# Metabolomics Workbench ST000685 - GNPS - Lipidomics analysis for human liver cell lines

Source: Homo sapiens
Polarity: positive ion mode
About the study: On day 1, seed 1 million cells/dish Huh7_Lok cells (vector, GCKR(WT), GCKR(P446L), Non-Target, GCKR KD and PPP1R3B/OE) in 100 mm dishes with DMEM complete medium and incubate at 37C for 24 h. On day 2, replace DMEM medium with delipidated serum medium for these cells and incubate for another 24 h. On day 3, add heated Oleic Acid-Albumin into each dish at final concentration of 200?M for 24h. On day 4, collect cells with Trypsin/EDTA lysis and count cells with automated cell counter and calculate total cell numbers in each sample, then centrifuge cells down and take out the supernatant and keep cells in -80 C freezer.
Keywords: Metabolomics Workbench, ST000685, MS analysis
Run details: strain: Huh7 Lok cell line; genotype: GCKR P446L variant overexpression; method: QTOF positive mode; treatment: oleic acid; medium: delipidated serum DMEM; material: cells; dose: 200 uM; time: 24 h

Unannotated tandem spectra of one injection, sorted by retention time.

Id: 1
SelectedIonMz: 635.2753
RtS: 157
494.3918 (100)
617.4012 (15)
635.2693 (31)
END

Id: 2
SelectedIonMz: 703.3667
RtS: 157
184.0762 (4)
520.3646 (4)
643.3129 (100)
661.3197 (83)
662.2961 (72)
703.3762 (11)
END

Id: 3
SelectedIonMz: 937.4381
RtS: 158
301.1414 (37)
659.2878 (100)
937.4395 (87)
END

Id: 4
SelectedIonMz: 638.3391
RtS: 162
337.0235 (9)
338.0270 (5)
393.0860 (9)
394.0897 (7)
469.1172 (4)
470.1207 (6)
525.1798 (13)
526.1837 (32)
581.2426 (21)
582.2457 (100)
END

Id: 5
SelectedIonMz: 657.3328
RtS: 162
337.0249 (7)
393.0876 (9)
469.1174 (8)
525.1813 (25)
527.1946 (3)
528.1872 (5)
581.2435 (46)
582.2467 (16)
583.2445 (8)
584.2512 (29)
637.3036 (46)
638.3104 (43)
639.3098 (12)
640.3140 (100)
648.7954 (3)
654.3306 (5)
655.3295 (6)
657.3375 (36)
END

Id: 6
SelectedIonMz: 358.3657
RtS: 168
87.0445 (25)
88.0752 (1)
106.0862 (1)
121.1001 (2)
122.1048 (1)
135.1147 (2)
136.1191 (1)
212.2363 (5)
248.2434 (6)
256.2611 (2)
256.9634 (21)
266.2560 (10)
272.2561 (2)
274.9746 (6)
284.2674 (2)
298.2745 (32)
298.9531 (1)
316.2849 (1)
340.2933 (10)
340.3565 (3)
341.0930 (12)
341.1963 (2)
341.3029 (3)
358.3678 (100)
END

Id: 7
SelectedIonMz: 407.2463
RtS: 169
347.2252 (100)
365.2359 (14)
407.2470 (6)
END

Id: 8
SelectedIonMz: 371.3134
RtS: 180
57.0714 (7)
59.0638 (11)
59.0698 (5)
71.0860 (4)
73.0472 (10)
101.0615 (12)
111.0440 (41)
129.0551 (63)
147.0661 (33)
241.1836 (17)
250.9649 (15)
259.1875 (10)
266.9993 (50)
267.0169 (12)
281.0498 (35)
355.0678 (82)
371.3083 (100)
END

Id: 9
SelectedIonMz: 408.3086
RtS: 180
81.0193 (12)
94.0266 (6)
150.0878 (5)
164.1040 (6)
178.1201 (8)
192.1350 (6)
206.1507 (10)
220.1668 (7)
221.1744 (64)
222.1821 (6)
236.1607 (5)
248.1608 (6)
249.1695 (3)
250.1773 (100)
266.1722 (37)
362.3031 (27)
406.2920 (18)
408.3092 (61)
END

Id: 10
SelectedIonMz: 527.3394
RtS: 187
245.0856 (13)
328.2122 (1)
365.1079 (1)
393.2164 (1)
407.2321 (2)
445.2167 (2)
445.2294 (1)
466.2448 (1)
467.1656 (1)
467.2550 (8)
509.3127 (1)
525.6465 (1)
525.6844 (1)
527.3403 (100)
END

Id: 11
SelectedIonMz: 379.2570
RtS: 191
95.0870 (2)
231.2073 (2)
232.0740 (1)
256.9664 (1)
298.0145 (1)
319.1578 (2)
338.2020 (6)
347.2949 (2)
361.3108 (2)
362.3301 (2)
379.2566 (100)
END

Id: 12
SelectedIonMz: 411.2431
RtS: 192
104.9916 (5)
323.2300 (3)
327.0804 (3)
329.2427 (100)
351.3096 (94)
393.2848 (9)
411.2478 (58)
END

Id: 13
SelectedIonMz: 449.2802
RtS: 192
59.0642 (3)
104.9927 (12)
315.2256 (6)
367.2801 (100)
389.2579 (24)
449.2826 (23)
END

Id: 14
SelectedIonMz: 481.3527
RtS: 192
309.2118 (2)
323.2275 (2)
327.2234 (2)
399.3240 (1)
407.1525 (2)
421.2054 (1)
443.2018 (1)
464.4029 (1)
481.3508 (100)
END

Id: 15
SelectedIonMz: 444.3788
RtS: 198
59.0625 (95)
310.2147 (6)
324.2306 (4)
363.2878 (3)
444.3803 (100)
END

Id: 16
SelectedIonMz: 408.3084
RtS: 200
81.0191 (17)
94.0264 (7)
136.0723 (4)
150.0882 (5)
164.1031 (8)
178.1191 (10)
192.1345 (6)
206.1500 (10)
220.1657 (10)
221.1740 (80)
222.1812 (4)
236.1606 (6)
248.1608 (6)
249.1687 (5)
250.1768 (100)
266.1718 (29)
294.1663 (5)
362.3019 (35)
408.3073 (44)
END

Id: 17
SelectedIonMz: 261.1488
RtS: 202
98.9759 (100)
99.9784 (23)
117.9919 (4)
140.0023 (18)
141.0028 (4)
141.0080 (13)
141.0131 (4)
158.9930 (7)
159.0315 (31)
160.0363 (12)
200.0600 (22)
201.0643 (8)
220.0612 (7)
220.0912 (15)
244.1938 (14)
END

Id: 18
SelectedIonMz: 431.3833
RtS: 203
173.1355 (5)
198.1842 (6)
227.1626 (6)
228.1943 (5)
244.1902 (9)
312.2951 (15)
349.2405 (65)
367.2490 (22)
370.9504 (3)
389.2378 (16)
429.8696 (3)
431.3866 (100)
END

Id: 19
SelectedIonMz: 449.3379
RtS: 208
59.0624 (100)
59.0881 (3)
389.2420 (8)
389.2657 (5)
449.3327 (87)
END

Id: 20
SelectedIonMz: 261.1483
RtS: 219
98.9751 (100)
99.9799 (17)
128.9493 (4)
135.0948 (4)
140.0011 (36)
141.0051 (21)
158.0157 (4)
158.9939 (4)
159.0341 (12)
159.9964 (10)
160.0323 (18)
177.0368 (10)
201.0654 (9)
END

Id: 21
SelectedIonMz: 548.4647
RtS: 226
270.3141 (100)
548.4632 (21)
END

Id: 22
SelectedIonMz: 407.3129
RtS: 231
67.0573 (1)
71.0912 (1)
83.0870 (1)
91.0607 (1)
109.1005 (1)
121.1050 (1)
129.1026 (1)
149.0217 (2)
155.0092 (1)
184.0741 (1)
185.0946 (1)
200.9730 (1)
261.1795 (1)
286.9750 (1)
322.8995 (1)
322.9406 (1)
325.0206 (1)
337.2650 (1)
347.0206 (1)
362.9984 (1)
363.2894 (8)
365.0988 (1)
389.8391 (1)
407.3119 (100)
END

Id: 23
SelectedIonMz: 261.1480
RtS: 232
98.9744 (100)
99.9789 (21)
116.9853 (6)
140.0009 (29)
141.0050 (25)
149.0360 (4)
158.9951 (18)
159.0305 (15)
160.0001 (6)
160.0356 (20)
178.0460 (8)
178.9563 (7)
178.9627 (3)
200.0573 (4)
200.9727 (6)
201.0286 (5)
201.0602 (9)
201.0986 (6)
220.0527 (5)
END

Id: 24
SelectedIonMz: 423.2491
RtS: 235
121.1037 (1)
123.1172 (1)
139.1167 (1)
149.0252 (4)
153.0521 (2)
163.1088 (2)
214.9881 (3)
238.9734 (2)
255.2104 (2)
256.9698 (2)
258.9305 (2)
321.2067 (2)
321.9956 (1)
328.0384 (2)
339.2233 (1)
340.9788 (2)
345.3173 (1)
360.3318 (3)
362.9725 (2)
363.2904 (2)
365.1061 (5)
377.3713 (1)
380.9384 (1)
381.2579 (1)
404.9930 (2)
405.3725 (7)
406.3575 (2)
423.2501 (100)
END

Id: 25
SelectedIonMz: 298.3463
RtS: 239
57.0723 (5)
71.0865 (3)
85.1015 (1)
98.9748 (3)
102.0910 (1)
130.9374 (6)
149.0218 (1)
150.0259 (2)
151.0259 (4)
153.0157 (1)
154.9302 (1)
172.9441 (1)
186.0158 (1)
187.0001 (9)
196.9143 (4)
210.9277 (1)
216.9481 (2)
243.0643 (4)
256.9639 (23)
257.1491 (1)
274.9754 (6)
281.1991 (5)
298.3465 (100)
END

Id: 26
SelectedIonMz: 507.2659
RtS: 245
116.1421 (29)
117.1058 (25)
204.9797 (6)
212.2372 (17)
213.2382 (23)
238.9833 (24)
264.9674 (25)
282.9740 (52)
317.1046 (82)
335.1181 (14)
365.1346 (15)
395.1014 (65)
447.2410 (25)
489.2855 (34)
489.4160 (26)
507.2650 (100)
END

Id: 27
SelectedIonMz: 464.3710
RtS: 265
74.0976 (85)
88.1141 (3)
171.1364 (29)
236.2376 (4)
341.0146 (4)
343.0107 (3)
363.1527 (3)
423.3221 (13)
431.0843 (3)
447.4031 (12)
464.3719 (100)
END

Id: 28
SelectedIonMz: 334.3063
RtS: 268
80.9502 (1)
98.9730 (1)
128.9527 (4)
131.0892 (1)
149.0629 (1)
196.9353 (1)
214.9513 (4)
215.1285 (1)
250.9288 (2)
254.8317 (2)
256.8803 (1)
256.9606 (3)
273.9723 (8)
276.9377 (4)
317.1891 (2)
317.2847 (7)
334.3080 (100)
END

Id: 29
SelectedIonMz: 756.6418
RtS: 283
184.0726 (8)
284.3312 (100)
571.4744 (4)
573.5077 (7)
615.4933 (7)
698.4694 (5)
756.6421 (83)
END

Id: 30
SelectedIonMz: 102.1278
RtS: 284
58.0667 (6)
60.0469 (85)
60.0828 (36)
74.0991 (3)
102.1292 (100)
END

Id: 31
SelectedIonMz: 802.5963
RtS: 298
184.0726 (20)
784.5851 (31)
802.5956 (100)
END

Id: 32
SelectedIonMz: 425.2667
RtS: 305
88.1102 (3)
133.1029 (3)
163.1500 (1)
177.1623 (1)
189.1595 (4)
191.1782 (2)
217.1918 (1)
275.2348 (1)
283.2401 (1)
293.1757 (2)
338.0903 (2)
342.9656 (3)
425.2639 (100)
END

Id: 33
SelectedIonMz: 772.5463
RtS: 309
184.0728 (3)
313.2733 (1)
382.4389 (1)
587.5010 (1)
589.4792 (18)
685.4107 (2)
697.5223 (1)
698.5267 (1)
713.4730 (14)
714.5065 (1)
754.5323 (1)
772.5456 (100)
END

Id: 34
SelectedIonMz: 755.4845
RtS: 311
514.4582 (13)
638.4499 (28)
697.5244 (64)
737.4592 (2)
755.4829 (100)
END

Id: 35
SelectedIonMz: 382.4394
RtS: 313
57.0720 (2)
85.1027 (1)
95.0821 (1)
102.1281 (1)
104.9948 (1)
115.0754 (1)
158.1071 (1)
180.0966 (1)
181.0964 (1)
196.1222 (1)
209.1307 (2)
213.1325 (1)
241.1534 (1)
251.1787 (2)
256.9980 (1)
260.9573 (1)
275.0070 (1)
300.2287 (1)
301.1402 (11)
323.0764 (1)
364.3110 (7)
382.4398 (100)
END

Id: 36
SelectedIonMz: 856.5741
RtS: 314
184.0703 (1)
207.9972 (6)
615.4960 (6)
623.5060 (1)
649.5206 (1)
671.4984 (9)
698.4379 (3)
739.4839 (3)
769.4719 (2)
796.4310 (1)
796.4871 (3)
796.5117 (2)
798.5583 (14)
838.5090 (1)
853.7943 (1)
856.5764 (100)
END

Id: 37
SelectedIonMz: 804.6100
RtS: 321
124.9988 (1)
184.0719 (17)
185.0745 (1)
413.2668 (5)
414.2696 (6)
435.1870 (1)
575.5011 (1)
617.4214 (1)
621.4923 (1)
663.4976 (2)
717.4427 (8)
745.4462 (1)
745.4794 (1)
761.4692 (1)
786.5883 (1)
804.6089 (100)
END

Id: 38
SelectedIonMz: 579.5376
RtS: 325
253.2494 (1)
281.2970 (2)
282.2779 (8)
299.3039 (2)
301.1387 (35)
323.3045 (5)
324.2861 (3)
341.3165 (3)
519.2828 (2)
521.3770 (1)
522.4877 (2)
579.5396 (100)
END

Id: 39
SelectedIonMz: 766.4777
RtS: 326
162.9544 (2)
184.0726 (5)
313.2741 (2)
339.2891 (3)
490.2920 (1)
516.2982 (1)
545.4530 (1)
577.5125 (2)
583.4080 (1)
625.5162 (2)
707.4043 (20)
749.5304 (2)
764.0361 (1)
766.4767 (100)
END

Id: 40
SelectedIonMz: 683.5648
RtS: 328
184.0707 (1)
494.4908 (5)
500.5001 (12)
624.4955 (29)
683.5657 (100)
END

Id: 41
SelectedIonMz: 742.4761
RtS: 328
162.9546 (3)
184.0730 (4)
521.4561 (1)
559.4144 (1)
683.4049 (25)
683.4841 (1)
742.4804 (100)
END

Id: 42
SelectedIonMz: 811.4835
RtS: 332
339.2879 (5)
340.2922 (5)
625.5172 (10)
626.5208 (100)
667.4302 (5)
726.5035 (30)
753.5193 (5)
811.4866 (42)
END

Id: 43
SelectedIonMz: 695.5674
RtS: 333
184.0730 (2)
186.0762 (1)
482.4904 (3)
488.4840 (1)
506.4931 (1)
512.5002 (14)
580.5379 (4)
636.4951 (24)
695.5669 (100)
END

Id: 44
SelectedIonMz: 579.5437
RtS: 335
281.2941 (4)
282.2781 (5)
295.2772 (1)
296.2575 (4)
299.3027 (2)
301.1403 (27)
309.3281 (1)
310.3104 (3)
313.2799 (2)
323.3065 (5)
324.2884 (7)
324.3039 (2)
327.3333 (2)
341.3157 (5)
449.2961 (1)
561.5194 (1)
579.5402 (100)
END

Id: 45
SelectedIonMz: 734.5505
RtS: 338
184.0723 (12)
185.0764 (4)
186.0778 (4)
187.0795 (1)
324.2531 (1)
542.4948 (4)
549.4873 (16)
593.4534 (1)
593.4893 (1)
593.5175 (1)
666.4799 (1)
675.4221 (1)
691.4242 (1)
715.5043 (1)
716.5127 (1)
734.5511 (100)
END

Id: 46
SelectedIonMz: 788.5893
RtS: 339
184.0732 (33)
601.5219 (7)
602.5211 (7)
603.5287 (23)
605.4573 (6)
605.5170 (4)
647.4985 (9)
729.4534 (6)
730.5381 (100)
788.5989 (79)
END

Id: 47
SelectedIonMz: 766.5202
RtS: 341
146.9815 (18)
162.9582 (4)
184.0716 (55)
313.2673 (7)
341.3039 (4)
439.2224 (7)
547.4732 (47)
569.4482 (100)
569.4914 (4)
577.5065 (6)
581.5421 (15)
583.4617 (7)
623.4901 (4)
625.5227 (32)
693.4490 (57)
707.4122 (12)
707.4596 (21)
752.5013 (4)
752.5222 (29)
764.1252 (4)
END

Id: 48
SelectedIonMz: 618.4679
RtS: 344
88.1128 (36)
279.1589 (2)
341.2968 (3)
477.3670 (2)
531.4020 (2)
562.4003 (3)
583.5031 (4)
600.5357 (4)
618.4619 (100)
END

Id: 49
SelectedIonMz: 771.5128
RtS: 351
184.0733 (6)
185.0754 (2)
195.0025 (11)
533.3089 (1)
577.5187 (4)
599.4934 (3)
711.5912 (2)
741.5229 (9)
741.5538 (1)
742.0270 (2)
768.5443 (1)
771.5145 (100)
END

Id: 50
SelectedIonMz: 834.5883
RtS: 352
184.0725 (22)
207.9978 (2)
262.0500 (1)
410.1922 (1)
465.2459 (1)
563.3561 (6)
576.3647 (2)
604.3970 (1)
627.5309 (1)
632.4265 (1)
647.4468 (4)
649.5141 (6)
674.4338 (1)
675.4423 (1)
675.4805 (2)
676.4515 (9)
679.4291 (1)
692.4510 (3)
703.5701 (1)
704.4832 (1)
752.4851 (1)
752.5200 (3)
788.5618 (1)
831.8395 (2)
834.5840 (100)
END

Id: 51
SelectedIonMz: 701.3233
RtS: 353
184.0738 (100)
264.2692 (41)
560.4678 (33)
683.5462 (45)
END
